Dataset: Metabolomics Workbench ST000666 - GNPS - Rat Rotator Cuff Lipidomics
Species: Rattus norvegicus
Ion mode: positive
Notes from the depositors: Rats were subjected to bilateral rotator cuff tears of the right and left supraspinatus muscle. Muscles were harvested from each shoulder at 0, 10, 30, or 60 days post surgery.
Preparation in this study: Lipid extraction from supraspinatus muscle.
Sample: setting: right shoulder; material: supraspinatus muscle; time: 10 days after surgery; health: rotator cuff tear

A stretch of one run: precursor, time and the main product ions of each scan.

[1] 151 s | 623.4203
mz_values: [623.4211,435.3068,454.3898,464.3167,547.3580,565.3705,59.0631,184.0739,565.2539,507.2981,563.3275,371.0544,621.4464,371.2283,464.2628,563.2531,504.2458,464.3971,404.2166,358.2729,261.1278,525.3651,489.2244,195.0363,104.1072,429.2308,185.0761,269.0038,403.2173,441.2301,429.3049,478.2266,447.2124,621.4969,149.0722,454.3065]
intensity_values: [9999,2563,1562,1174,1030,829,810,555,456,363,274,222,211,207,205,191,175,165,165,163,158,154,148,144,142,125,124,117,116,101,97,97,97,94,92,92]

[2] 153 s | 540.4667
mz_values: [504.3069,461.2646,523.4220,327.2023,443.2519,341.3084,177.1121,482.3249,329.3080,133.0867,285.2788,89.0613,479.3997,221.1401,504.4191,59.0633,283.1783]
intensity_values: [9999,7375,6013,2464,1627,1565,934,655,436,388,381,374,326,303,282,239,233]

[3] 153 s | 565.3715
mz_values: [371.0561,540.4486,195.0360,523.4244,329.0091,504.3077,435.3061,310.9984,461.2665,327.2037,565.3702,547.3558,268.9496,353.0465,540.3751]
intensity_values: [9999,3454,3269,1399,1251,818,740,635,463,400,381,376,332,304,229]

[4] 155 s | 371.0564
mz_values: [354.3388,195.0351,371.0551,336.3279,319.3022,355.3206,301.2885,337.3109,329.0062,116.9689,311.0007,212.2019,228.1975,59.0618,268.9489,318.2984,354.2113,313.2788,161.1318,253.0910,193.1608,354.2761,207.1703,175.1456,184.8555,147.1195,177.1627,219.2061,309.3192,207.2076,195.1747,235.2047,354.2982,149.1303,319.2756,329.0192]
intensity_values: [9999,8544,6816,4956,3806,2571,1669,1406,1009,900,854,824,754,663,632,630,617,558,553,536,503,498,459,436,421,411,369,363,333,327,314,309,285,277,270,268]

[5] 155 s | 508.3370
mz_values: [195.0358,354.3384,371.0561,336.3286,319.3040,355.3283,508.3372,329.0084,367.3198,310.9974,301.2923,353.0394,371.2389,184.8547,337.3072,268.9505,371.2237,354.2554,319.3625,328.9738,182.8353,354.2989,336.2542,212.2009,291.3017,237.0829,228.1890,221.1842,253.2156,253.0764,354.3680,192.8978,104.1061,62.0628,371.2054,159.0155]
intensity_values: [9999,9027,8959,4362,2729,2712,2663,2318,1427,1258,1199,959,880,694,669,661,621,607,576,487,436,404,394,391,367,331,325,319,256,256,253,224,219,212,207,203]

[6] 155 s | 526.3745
mz_values: [526.3810,195.0363,371.0557,508.3424,508.3706,354.3379,319.3029,184.0739,355.3222,329.0099,327.2052,185.0773,336.3313,268.9492,354.3072,367.3196,186.0808,367.3356,367.3032,353.0442,336.3195,310.9977,104.1078,447.2980,435.2412,355.3445,306.2851,301.2918,235.2414,508.3939,490.3376,212.1947,177.1111,86.0997,301.3125,269.0132]
intensity_values: [9999,2810,2534,2510,2229,2116,1714,1565,1207,1196,1115,1041,911,649,630,591,558,418,392,349,307,295,263,236,233,210,195,194,171,168,165,163,149,138,129,122]

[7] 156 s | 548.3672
mz_values: [546.3552,195.0352,526.3817,487.2812,548.3676,508.3794,327.2046,354.3399,526.4336,371.0480,546.3962,319.2992,508.3396,503.2531,371.2213,367.3309,355.3207,490.3385,185.0756,184.0718,526.4612,546.7737,491.2783,546.2841,509.3423,509.4092,508.4132,489.2871,184.0874]
intensity_values: [9999,7890,5580,5004,3708,2113,1279,1170,1157,1099,1030,901,695,538,528,525,517,493,460,458,393,320,304,240,232,232,232,227,209]

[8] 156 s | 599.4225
mz_values: [550.3885,599.4225,184.0737,546.3577,411.3066,59.0632,532.3734,195.0370,526.3837,541.3755,523.3615,548.3706,487.2793,508.3608,550.1896]
intensity_values: [9999,5561,2368,1326,1246,1010,866,767,724,705,532,480,437,389,238]

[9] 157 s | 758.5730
mz_values: [637.3072,581.2438,525.1820,758.5728,337.0251,393.0872,469.1194,184.0732,550.3866]
intensity_values: [9999,8378,2639,1157,1078,997,623,323,256]

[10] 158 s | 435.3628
mz_values: [435.3685,417.3406,399.3321,393.2614,195.0354,314.9834,239.1488,352.2000,332.9924,393.0033,411.2731,374.9374,177.1117,375.0018,149.0235,417.3000,433.2548,350.9643,353.2692,89.0610,59.0629,315.3050,350.2110,234.9641,417.3634,241.1346,431.2377,269.1773,418.1884,417.3861,392.9290,250.1261,377.3363,352.1619,184.0708,211.1407]
intensity_values: [9999,3105,1961,1761,1698,1618,1518,1229,1194,1066,1043,996,964,951,770,764,730,701,615,574,539,456,438,430,430,399,388,384,382,382,371,370,363,351,349,340]

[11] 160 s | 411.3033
mz_values: [217.0181,376.3215,411.3053,336.3278,319.3011,237.0841,195.0358,149.0739,295.3029]
intensity_values: [9999,6347,1681,1422,824,753,502,283,282]

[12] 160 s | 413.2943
mz_values: [217.0181,59.0627,376.3183,413.2964,411.3057,411.0486,250.9915,311.0204,60.0660,232.9809,293.0065,336.3260,334.2784,269.0059,395.2796,319.2989,411.3391,349.2441,369.2673,367.2587,195.0378,394.3488,371.2813,237.0801,353.0227,148.8911,396.3360,317.2456]
intensity_values: [9999,6474,3503,3462,2612,1719,944,851,808,649,633,626,509,489,487,360,312,296,277,272,265,258,250,244,244,231,229,222]
